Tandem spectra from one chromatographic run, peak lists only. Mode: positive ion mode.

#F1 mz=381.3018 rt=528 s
184.076: 100
180.037: 57
340.192: 57
323.158: 52
175.953: 43
136.936: 39
265.112: 38
302.177: 38
353.150: 37
286.112: 32
162.953: 32
242.059: 29
248.897: 26
144.102: 23
314.195: 11

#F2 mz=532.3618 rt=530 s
532.364: 100
371.258: 55
371.772: 26
399.190: 25
486.190: 23
449.296: 22
468.877: 22
391.773: 20
342.280: 20
329.254: 20
380.281: 20
371.319: 19
530.440: 19
396.165: 19
398.240: 18
465.226: 18
398.895: 17
158.969: 17

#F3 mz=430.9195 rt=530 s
158.966: 100
369.205: 45
403.296: 43
90.973: 40
236.242: 38
290.207: 37
137.001: 30
226.953: 29
266.972: 29
339.246: 28
322.872: 28
140.966: 26
429.313: 23
152.971: 21
368.204: 13

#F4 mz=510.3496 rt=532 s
510.348: 100
357.148: 30
371.264: 27
471.106: 27
135.009: 26
239.967: 24
367.105: 24
438.179: 24
380.770: 23
348.951: 22
369.759: 22
345.166: 22
483.189: 21
309.199: 21
508.325: 20
371.188: 18
310.842: 17
265.193: 16

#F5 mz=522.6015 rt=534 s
522.602: 100
345.221: 4
353.191: 4
237.108: 3
488.343: 3
348.060: 3
360.855: 3
259.138: 3
270.320: 3
416.873: 2
476.327: 2
322.858: 2
213.011: 2
230.937: 2
146.082: 2
518.308: 2
87.934: 2
348.227: 2

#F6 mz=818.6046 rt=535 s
184.074: 100
818.599: 51
760.546: 43
633.575: 39
185.078: 35
816.538: 28
207.992: 28
376.900: 27
574.797: 25
789.536: 24
706.786: 24
104.108: 23
146.980: 23
562.293: 23
731.474: 23
780.547: 23
689.773: 22
815.646: 22

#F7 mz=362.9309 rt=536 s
158.964: 100
226.957: 54
137.098: 26
90.975: 23
293.140: 22
333.261: 21
278.900: 21
341.232: 19
159.966: 17
243.153: 16
361.207: 16
123.120: 15
327.235: 15
277.148: 13
188.077: 12
294.945: 11
360.375: 11
256.065: 11

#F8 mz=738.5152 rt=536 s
184.075: 100
601.522: 47
185.078: 46
164.008: 31
697.515: 29
429.276: 26
681.489: 25
146.987: 19
125.002: 18
149.143: 18
535.531: 18
734.564: 18
666.481: 18
583.403: 17
522.594: 17
697.473: 17
738.513: 17
425.881: 16

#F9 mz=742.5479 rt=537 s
184.075: 100
601.524: 38
603.540: 21
703.470: 17
602.527: 14
604.539: 11
265.255: 9
185.073: 7
279.271: 7
164.008: 7
200.955: 6
683.497: 6
697.436: 5
120.962: 5
682.477: 5
158.974: 5
605.547: 5
151.153: 5

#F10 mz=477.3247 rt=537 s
475.326: 100
135.003: 54
365.202: 47
262.926: 41
349.197: 41
154.064: 38
76.094: 35
307.158: 35
153.058: 33
125.059: 32
221.977: 31
263.162: 29
406.166: 29
385.218: 28
462.825: 26
158.964: 26
270.961: 26
421.249: 23

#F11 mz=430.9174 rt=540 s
158.966: 100
236.242: 38
256.116: 33
198.009: 30
90.979: 29
230.000: 27
322.858: 27
184.067: 26
266.907: 25
305.229: 24
140.961: 23
180.975: 23
279.083: 23
311.295: 22
179.000: 21
345.266: 20
319.064: 20
179.103: 18

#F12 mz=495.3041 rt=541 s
495.303: 100
158.967: 12
449.234: 8
315.176: 8
493.281: 7
107.083: 7
218.101: 7
221.186: 6
226.958: 6
357.144: 6
265.141: 6
375.225: 6
220.952: 5
266.868: 5
403.188: 5
95.085: 5
366.822: 5
402.852: 5

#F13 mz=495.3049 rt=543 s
495.307: 100
240.917: 56
226.961: 55
158.964: 50
288.930: 46
220.942: 46
477.475: 45
249.110: 42
101.062: 39
313.141: 39
455.320: 38
493.303: 37
429.280: 35
493.237: 30
255.101: 28
345.972: 26
376.112: 11

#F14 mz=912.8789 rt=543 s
522.600: 100
523.607: 43
220.036: 26
524.610: 25
226.950: 20
293.130: 16
830.586: 14
206.096: 13
456.382: 12
158.969: 12
644.124: 12
392.301: 11
778.544: 11
793.769: 11
846.557: 11
430.919: 11
387.287: 11
436.855: 11

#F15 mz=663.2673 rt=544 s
621.316: 100
622.320: 34
565.243: 33
644.296: 33
335.183: 29
215.148: 21
643.301: 21
661.283: 20
133.087: 20
323.144: 19
336.187: 17
509.191: 17
279.106: 16
623.338: 16
620.682: 15
240.924: 15
276.929: 15
643.331: 15

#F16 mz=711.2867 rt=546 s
643.295: 100
184.074: 19
644.304: 15
483.863: 13
529.400: 11
509.169: 11
438.208: 11
647.933: 10
486.822: 10
508.868: 10
646.287: 10
393.295: 10
325.021: 9
389.389: 9
645.305: 9
320.267: 9
443.939: 9
479.347: 9

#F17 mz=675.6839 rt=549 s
338.344: 100
321.318: 39
339.350: 23
303.304: 18
322.319: 14
111.118: 11
226.216: 11
125.134: 10
200.959: 9
481.842: 9
142.123: 7
479.852: 7
304.313: 7
282.304: 7
128.109: 7
156.141: 7
111.080: 6
282.279: 6

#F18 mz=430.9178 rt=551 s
158.964: 100
229.051: 33
226.956: 32
300.884: 26
362.236: 24
209.081: 23
311.289: 22
357.239: 20
291.197: 19
321.208: 19
414.208: 18
331.247: 14
429.305: 14
278.917: 13
345.225: 13
161.050: 11
380.700: 11
140.963: 4

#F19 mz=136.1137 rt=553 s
121.090: 100
120.082: 67
136.110: 64
105.063: 14
119.074: 14
103.056: 13
107.067: 12
122.084: 10
118.067: 10
134.096: 10
108.074: 10
106.073: 8
121.138: 3

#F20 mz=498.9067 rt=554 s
158.966: 100
226.947: 82
282.314: 36
395.156: 33
390.855: 29
185.079: 26
255.289: 25
299.013: 24
413.256: 22
264.927: 21
496.547: 21
457.331: 20
179.109: 20
309.318: 19
227.953: 18
228.091: 12
211.816: 4

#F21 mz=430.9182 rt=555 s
158.968: 100
226.951: 60
278.900: 25
159.971: 24
151.145: 23
266.907: 23
393.358: 23
311.298: 21
429.264: 21
358.168: 17
429.313: 16
375.337: 13

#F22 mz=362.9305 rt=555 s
158.967: 100
184.076: 89
300.895: 57
226.957: 54
301.886: 53
134.995: 52
361.169: 47
159.966: 46
251.197: 45
185.076: 43
230.064: 43
263.255: 40
161.071: 18
164.136: 18
129.970: 10

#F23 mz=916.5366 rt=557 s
780.552: 100
781.564: 47
782.567: 39
226.951: 32
721.490: 30
848.516: 22
525.337: 21
304.079: 20
700.735: 19
806.605: 19
202.963: 18
721.919: 18
721.443: 18
524.603: 17
677.503: 17
824.433: 17
232.904: 16
420.893: 16

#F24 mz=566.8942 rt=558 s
226.955: 100
158.964: 79
565.361: 39
390.858: 32
314.897: 29
195.063: 26
227.961: 23
132.966: 23
421.821: 22
410.881: 22
229.744: 20
230.922: 20
255.066: 20
417.251: 20
143.129: 19
184.078: 19
269.100: 19
381.302: 19

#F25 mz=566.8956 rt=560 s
226.953: 100
565.376: 19
203.104: 18
438.846: 18
227.154: 17
164.923: 16
140.959: 15
133.083: 15
412.828: 15
284.310: 14
300.891: 14
294.935: 14
222.122: 13
237.151: 13
322.884: 12
390.859: 12
564.348: 12
184.081: 12

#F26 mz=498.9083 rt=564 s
158.963: 100
226.954: 39
496.349: 25
369.205: 23
195.093: 23
153.053: 21
172.112: 21
239.083: 21
129.988: 20
181.045: 20
294.139: 20
270.862: 17
209.087: 17
302.883: 14
497.347: 14
438.842: 11
158.989: 9

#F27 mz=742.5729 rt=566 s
184.075: 100
683.511: 34
603.535: 27
336.929: 14
684.508: 12
740.572: 12
137.132: 12
697.531: 11
404.917: 10
537.521: 9
742.572: 9
668.489: 9
698.522: 9
685.507: 9
265.284: 8
381.310: 7
306.266: 7
362.956: 7

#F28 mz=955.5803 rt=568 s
955.580: 100
807.562: 62
752.638: 57
884.623: 57
697.559: 54
294.952: 46
885.613: 37
390.171: 36
753.802: 35
698.524: 35
447.902: 34
466.218: 33
816.845: 33
498.284: 31
706.870: 29
756.575: 29
249.154: 28
463.232: 28

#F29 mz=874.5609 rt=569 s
184.074: 100
806.579: 96
807.578: 62
809.600: 52
808.586: 39
810.601: 27
748.519: 26
749.520: 23
747.510: 23
404.288: 23
186.136: 19
717.263: 17
739.835: 17
652.795: 17
697.620: 16
697.525: 16
183.089: 16
625.531: 16

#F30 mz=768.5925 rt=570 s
184.075: 100
768.595: 43
709.519: 16
563.546: 13
627.538: 11
697.533: 11
710.526: 10
164.009: 9
185.077: 8
638.462: 8
362.928: 8
146.983: 8
575.508: 7
698.529: 7
430.913: 7
766.548: 7
699.563: 6
639.452: 6

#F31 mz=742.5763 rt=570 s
184.076: 100
683.502: 49
742.579: 38
603.539: 27
684.523: 22
601.520: 21
146.980: 15
336.925: 14
164.012: 13
605.571: 12
158.966: 12
559.514: 11
599.491: 9
703.450: 9
134.988: 8
153.131: 8
311.151: 7
363.191: 7

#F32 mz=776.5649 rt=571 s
184.075: 100
721.489: 34
164.011: 33
387.294: 32
731.491: 28
361.278: 27
774.550: 24
597.474: 22
633.523: 20
597.509: 14
285.228: 14
632.524: 13
185.077: 13
226.952: 13
416.297: 13
362.282: 12
388.306: 12
732.513: 11

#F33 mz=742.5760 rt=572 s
184.076: 100
683.511: 25
742.581: 22
684.510: 16
601.526: 11
685.506: 11
603.535: 9
158.964: 8
638.451: 7
697.528: 7
538.537: 6
602.228: 5
139.077: 5
164.994: 5
740.553: 5
123.117: 5
200.963: 5
269.998: 5

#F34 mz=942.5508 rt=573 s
806.567: 100
808.592: 85
809.592: 61
522.616: 53
807.574: 40
874.548: 38
625.521: 32
647.902: 31
743.586: 30
226.952: 29
484.261: 29
742.576: 29
804.557: 29
283.023: 28
325.011: 28
404.918: 26
460.187: 25
461.221: 25

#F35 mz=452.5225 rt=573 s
452.521: 100
237.026: 15
90.973: 13
302.146: 13
323.155: 13
383.288: 11
362.820: 10
322.854: 9
301.154: 9
450.817: 8
382.317: 8
154.054: 8
177.154: 8
180.061: 7
321.215: 6
450.407: 6
323.867: 6
222.015: 5

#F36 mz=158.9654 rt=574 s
146.089: 100
134.097: 63
157.091: 44
131.056: 32
147.043: 15

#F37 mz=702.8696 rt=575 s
184.075: 100
226.954: 91
339.295: 56
364.261: 26
340.299: 18
251.248: 15
216.941: 14
578.271: 14
227.968: 13
111.116: 13
185.082: 13
308.905: 12
164.004: 12
279.272: 12
362.930: 12
337.282: 11
546.795: 11
366.011: 11

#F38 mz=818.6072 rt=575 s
184.074: 100
185.080: 35
818.610: 25
806.540: 22
613.558: 19
406.965: 18
307.308: 15
779.491: 15
806.578: 15
816.596: 15
603.572: 14
506.366: 14
353.296: 14
633.571: 14
701.547: 14
757.526: 14
407.274: 13
680.848: 13

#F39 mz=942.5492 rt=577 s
806.563: 100
808.587: 83
807.569: 63
875.587: 39
749.514: 39
809.610: 35
742.570: 33
872.621: 32
747.480: 29
184.073: 28
748.565: 28
804.560: 27
834.650: 26
846.592: 26
725.726: 25
401.156: 25
760.823: 24
253.115: 24

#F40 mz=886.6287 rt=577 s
886.624: 100
283.035: 39
226.947: 37
818.609: 32
482.883: 26
456.327: 26
308.041: 25
719.765: 25
729.494: 24
807.747: 23
817.602: 23
242.923: 22
455.320: 21
576.841: 21
858.604: 21
522.598: 21
740.561: 21
819.631: 21

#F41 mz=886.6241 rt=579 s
886.630: 100
819.596: 33
821.653: 33
884.618: 30
820.546: 29
808.605: 23
192.045: 22
554.467: 21
726.798: 21
740.723: 20
474.965: 20
492.349: 20
549.833: 20
747.516: 20
287.970: 19
472.902: 19
822.600: 19
698.514: 18

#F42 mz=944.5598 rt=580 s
806.566: 100
808.590: 97
807.574: 82
742.595: 76
747.498: 71
809.590: 62
738.547: 41
805.548: 41
362.949: 40
406.961: 40
796.508: 39
875.595: 37
565.885: 37
806.689: 37
887.689: 36
683.531: 35
809.653: 35
739.547: 33

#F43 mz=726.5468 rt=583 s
164.010: 100
681.487: 71
724.527: 54
585.530: 46
225.259: 30
682.495: 27
279.275: 25
184.071: 22
586.530: 21
561.527: 21
200.952: 19
269.223: 18
362.282: 18
666.483: 15
723.522: 14
97.102: 14
120.968: 12
669.482: 12

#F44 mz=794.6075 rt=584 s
184.075: 100
794.614: 19
792.593: 13
606.557: 12
735.551: 11
184.107: 11
725.567: 10
780.582: 9
623.497: 9
734.510: 9
737.547: 9
304.232: 8
736.554: 8
750.539: 8
265.962: 7
683.524: 7
733.522: 7
697.557: 7

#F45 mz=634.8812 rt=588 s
226.954: 100
158.967: 36
227.118: 16
462.397: 16
368.341: 12
294.951: 10
565.137: 10
520.263: 10
152.133: 9
227.954: 9
100.108: 9
294.071: 9
199.977: 9
226.992: 8
547.670: 8
228.951: 8
363.931: 8
429.165: 8

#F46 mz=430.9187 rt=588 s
158.965: 100
226.954: 84
159.970: 52
429.326: 38
193.011: 38
90.976: 36
210.096: 33
300.892: 28
339.235: 28
429.243: 28
311.306: 26
428.365: 26
371.299: 23
219.136: 15
312.828: 9
218.783: 3

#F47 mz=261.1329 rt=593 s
261.135: 100
245.124: 45
223.063: 28

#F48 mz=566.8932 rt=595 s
226.953: 100
158.964: 60
294.942: 21
184.903: 13
136.110: 12
162.996: 12
227.972: 12
435.280: 10
184.992: 10
267.268: 10
378.912: 10
309.335: 9
496.828: 9
224.934: 9
563.464: 9
564.660: 8
240.920: 8
565.355: 8

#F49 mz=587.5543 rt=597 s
587.556: 100
585.385: 37
180.959: 31
226.951: 30
554.392: 29
158.967: 28
304.312: 28
527.428: 27
209.073: 27
584.447: 27
519.305: 26
327.185: 26
527.236: 25
231.930: 25
277.930: 25
319.157: 24
243.942: 23
540.257: 23

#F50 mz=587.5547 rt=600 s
587.552: 100
226.952: 31
200.949: 18
401.938: 18
184.889: 17
554.894: 17
158.966: 17
247.126: 16
568.530: 16
201.966: 16
262.965: 16
374.154: 16
584.403: 16
216.918: 15
435.816: 15
300.891: 15
498.875: 14
501.390: 14

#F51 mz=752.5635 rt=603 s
752.558: 100
611.539: 71
750.529: 71
707.510: 67
750.561: 64
111.118: 64
749.546: 59
361.276: 56
362.284: 55
589.550: 50
387.297: 48
164.010: 48
359.261: 47
612.546: 43
339.290: 42
748.539: 41
710.397: 39
337.284: 38

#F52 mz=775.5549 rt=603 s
184.076: 100
164.010: 17
731.484: 13
773.531: 12
387.299: 12
185.079: 10
773.643: 10
775.549: 9
361.275: 8
772.623: 7
611.538: 7
772.538: 7
631.511: 6
596.809: 6
732.512: 6
109.105: 6
633.534: 5
634.542: 5

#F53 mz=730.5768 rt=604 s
339.293: 100
390.280: 63
340.294: 39
591.582: 37
337.277: 36
728.561: 29
338.290: 28
462.302: 24
392.289: 23
587.544: 21
466.546: 20
393.300: 18
184.076: 16
727.563: 16
226.958: 15
341.296: 15
362.918: 15
164.022: 14

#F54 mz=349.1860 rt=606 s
349.185: 100
164.139: 21
293.123: 18
334.181: 15

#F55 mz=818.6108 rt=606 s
184.075: 100
747.508: 39
818.605: 38
757.517: 31
759.541: 24
150.129: 21
146.980: 18
758.520: 18
761.552: 18
195.010: 17
633.530: 16
218.965: 15
760.553: 15
815.522: 15
816.587: 14
164.010: 14
136.110: 14
727.582: 14

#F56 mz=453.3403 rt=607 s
187.038: 100
185.114: 26
226.959: 21
363.195: 21
371.161: 17
333.101: 16
301.133: 8
187.922: 6
187.772: 5
109.076: 3

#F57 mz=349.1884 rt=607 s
349.190: 100
337.182: 30
171.103: 21
176.069: 21
184.073: 19
305.163: 17
125.004: 15
347.254: 15
346.069: 11
102.111: 3

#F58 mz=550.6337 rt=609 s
550.635: 100
158.967: 18
352.216: 18
230.934: 15
223.132: 14
295.164: 14
195.076: 14
381.193: 13
413.282: 13
313.185: 13
267.122: 13
464.513: 13
483.311: 13
321.169: 12
315.166: 12
226.971: 11
437.192: 11
208.949: 11

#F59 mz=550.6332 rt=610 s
550.631: 100
391.269: 18
123.042: 17
515.281: 15
263.200: 15
158.972: 14
382.862: 14
514.807: 14
518.349: 14
484.314: 13
200.947: 12
140.966: 12
277.042: 12
314.191: 12
161.048: 12
312.022: 12
300.912: 11
344.224: 11

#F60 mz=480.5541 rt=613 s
480.553: 100
438.212: 12
343.246: 11
254.301: 10
140.961: 10
175.033: 9
312.107: 9
300.880: 9
325.208: 8
307.204: 8
206.131: 8
213.115: 8
175.154: 7
432.379: 7
425.815: 7
221.112: 6
436.236: 6
253.096: 6

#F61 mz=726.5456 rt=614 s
337.277: 100
339.293: 99
164.009: 81
681.482: 54
724.524: 48
145.998: 46
390.276: 45
226.267: 35
340.286: 35
158.964: 33
682.490: 30
390.309: 29
561.524: 29
585.522: 28
265.965: 28
279.272: 28
120.965: 26
133.099: 24

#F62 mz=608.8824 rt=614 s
200.954: 100
336.929: 29
605.911: 18
226.960: 17
202.991: 16
605.412: 16
606.431: 16
538.829: 15
289.949: 15
606.906: 14
606.329: 14
606.494: 14
576.903: 13
184.889: 13
265.960: 13
281.138: 13
606.389: 13
147.116: 13

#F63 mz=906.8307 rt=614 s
226.952: 100
768.581: 57
770.607: 53
566.881: 49
362.931: 45
430.922: 41
498.914: 40
867.778: 40
305.250: 38
769.609: 33
756.635: 32
330.972: 31
742.584: 30
692.798: 30
771.646: 30
677.322: 29
835.798: 29
522.285: 28

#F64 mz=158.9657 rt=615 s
146.084: 100
143.067: 51
102.031: 46
134.100: 45

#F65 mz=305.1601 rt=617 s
305.159: 100
212.237: 95
213.243: 54
274.111: 35

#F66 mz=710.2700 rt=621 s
667.242: 100
669.245: 36
668.244: 30
184.073: 13
670.243: 11
708.280: 7
687.300: 7
707.416: 7
150.132: 6
686.255: 6
232.901: 6
669.111: 6
185.076: 5
313.973: 5
336.921: 5
337.273: 5
456.157: 5
667.105: 5

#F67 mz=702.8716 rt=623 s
226.954: 100
339.292: 44
184.075: 30
340.290: 18
158.969: 17
337.272: 16
364.264: 16
280.278: 15
362.929: 14
294.946: 14
265.257: 11
335.211: 8
249.167: 7
561.524: 7
135.000: 7
563.478: 7
313.273: 7
363.935: 7

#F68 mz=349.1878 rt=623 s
349.188: 100
262.254: 39
184.073: 24
296.194: 8

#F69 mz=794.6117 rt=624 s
184.075: 100
794.610: 35
735.536: 34
185.083: 21
736.545: 17
749.499: 17
736.175: 14
542.818: 14
164.011: 13
610.542: 13
736.522: 12
792.631: 12
409.905: 12
607.555: 12
98.992: 12
200.955: 12
655.753: 12
744.883: 11

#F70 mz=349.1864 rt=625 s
349.186: 100
262.258: 48
184.076: 43
107.971: 41
222.912: 40
159.119: 36
165.056: 35
304.187: 35
347.221: 27
137.059: 21

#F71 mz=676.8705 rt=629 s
200.956: 100
226.954: 49
336.931: 38
197.975: 35
270.980: 34
184.074: 31
674.605: 28
403.120: 26
359.265: 26
385.183: 23
129.992: 22
350.898: 22
198.962: 21
404.923: 20
547.423: 20
449.938: 19
631.383: 19
317.126: 18

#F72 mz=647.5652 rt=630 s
647.568: 100
238.056: 18
375.947: 18
283.318: 17
226.953: 17
343.759: 17
561.397: 16
239.966: 15
518.943: 15
106.954: 15
381.310: 15
158.964: 15
282.318: 14
645.504: 14
377.902: 13
175.033: 12
240.917: 12
512.376: 12

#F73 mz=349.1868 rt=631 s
349.188: 100
347.251: 17
292.122: 14
346.724: 8
262.258: 6
245.106: 5
233.105: 3

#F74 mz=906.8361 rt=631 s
430.919: 100
362.922: 65
769.594: 64
774.549: 58
498.909: 55
566.900: 53
775.540: 38
770.527: 37
202.991: 30
443.939: 30
184.073: 28
216.924: 28
226.954: 27
709.540: 27
757.708: 26
499.031: 26
283.016: 25
734.324: 25

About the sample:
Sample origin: Homo sapiens
MS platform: maXis
Extract: ethyl acetate then methanol
Clinical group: cystic fibrosis
Material: sputum
Method: Bruker maXis qTOF, positive mode, LC-MS/MS
Project: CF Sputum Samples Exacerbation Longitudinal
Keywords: cystic fibrosis, sputum
Accession: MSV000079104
